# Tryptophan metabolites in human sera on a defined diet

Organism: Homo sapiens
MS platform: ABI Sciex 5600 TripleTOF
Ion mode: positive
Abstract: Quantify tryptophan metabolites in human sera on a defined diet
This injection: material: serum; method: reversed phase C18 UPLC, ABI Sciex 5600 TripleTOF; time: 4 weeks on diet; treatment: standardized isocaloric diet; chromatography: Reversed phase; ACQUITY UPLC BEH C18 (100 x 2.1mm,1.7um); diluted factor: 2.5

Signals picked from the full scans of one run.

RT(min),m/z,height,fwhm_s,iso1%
4.41,225.136,1.2e2,16,-
4.41,105.964,1.1e2,51,-
4.41,247.920,1.1e2,21,-
4.41,116.938,8.8e1,23,-
4.41,140.976,8.0e1,23,-
4.49,197.150,1.1e3,16,-
4.49,216.149,2.8e2,9,-
4.49,242.285,9.5e1,16,-
4.53,125.108,7.7e2,9,-
4.53,139.022,3.0e2,14,-
4.53,258.915,2.9e2,18,-
4.53,205.107,2.5e2,21,-
4.53,241.912,1.6e2,11,-
4.53,119.098,1.5e2,21,-
4.53,177.074,9.9e1,25,-
4.53,193.107,9.8e1,21,-
4.53,176.109,9.6e1,18,-
4.53,151.128,9.1e1,30,-
4.53,182.102,6.9e1,23,-
4.56,262.889,1.8e2,16,-
4.56,140.001,1.6e2,37,-
4.56,243.914,1.6e2,92,-
4.56,197.937,1.3e2,11,-
4.56,246.890,1.2e2,9,-
4.56,104.079,1.1e2,9,-
4.56,181.951,8.8e1,21,-
4.56,103.965,8.4e1,25,-
4.56,147.059,8.0e1,32,-
4.56,178.141,7.0e1,18,-
4.60,158.134,6.7e2,11,-
4.60,95.093,5.9e2,11,-
4.60,141.105,5.7e2,11,-
4.60,137.109,4.5e2,14,-
4.60,155.122,3.8e2,16,-
4.60,109.111,2.2e2,14,-
4.60,225.283,1.9e2,25,-
4.60,217.885,1.7e2,14,-
4.60,163.957,1.3e2,11,-
4.60,214.135,1.3e2,18,-
4.60,143.097,1.1e2,37,-
4.64,172.116,2.3e2,11,-
4.64,70.997,1.2e2,30,-
4.64,85.001,8.5e1,30,-
4.68,155.087,1.2e2,11,-
4.68,146.074,8.4e1,21,-
4.68,186.009,8.0e1,12,-
4.72,213.137,9.2e2,9,-
4.72,195.122,8.6e2,21,-
4.72,175.137,4.5e2,14,-
4.72,84.003,2.1e2,32,-
4.72,97.073,1.6e2,16,-
4.72,79.060,1.3e2,21,-
4.72,178.112,1.0e2,18,-
4.76,120.056,2.7e2,12,-
4.76,227.155,2.0e2,9,-
4.76,191.130,1.5e2,28,-
4.76,293.889,1.4e2,48,-
4.76,185.006,1.2e2,51,-
4.76,151.053,1.2e2,25,-
4.76,91.513,1.1e2,21,-
4.76,167.125,9.7e1,14,-
4.76,372.149,8.6e1,25,-
4.79,77.044,9.5e2,9,-
4.79,288.065,8.9e2,12,-
4.79,234.012,7.3e2,16,-
4.79,199.121,3.0e2,14,-
4.79,239.120,1.8e2,18,-
4.79,465.503,1.7e2,32,-
4.79,336.169,1.2e2,23,-
4.79,383.342,1.2e2,55,-
4.79,367.347,1.0e2,23,-
4.79,392.340,1.0e2,18,-
4.79,327.121,8.6e1,16,-
4.79,79.005,7.1e1,74,-
4.83,349.228,7.4e2,7,-
4.83,167.089,1.9e2,25,-
4.83,185.148,1.5e2,21,-
4.83,153.143,1.2e2,37,-
4.87,245.165,7.1e2,11,-
4.87,72.942,3.7e2,262,-
4.87,69.999,3.2e2,25,-
4.87,140.085,7.8e1,18,-
4.87,83.946,7.5e1,117,-
4.91,98.969,1.1e3,9,-
4.91,145.944,1.1e3,103,-
4.91,118.097,8.3e2,9,-
4.91,97.973,8.0e2,11,-
4.91,353.363,7.3e2,11,-
4.91,157.983,5.0e2,9,-
4.91,91.061,4.2e2,11,-
4.91,156.982,4.2e2,9,-
4.91,141.002,3.9e2,37,-
4.91,241.280,3.6e2,30,-
4.91,258.918,3.4e2,9,-
4.91,161.030,3.3e2,14,-
4.91,234.115,3.1e2,7,-
4.91,171.016,3.0e2,9,-
4.91,175.995,2.8e2,28,-
4.91,384.351,2.8e2,14,-
4.91,193.143,2.8e2,18,-
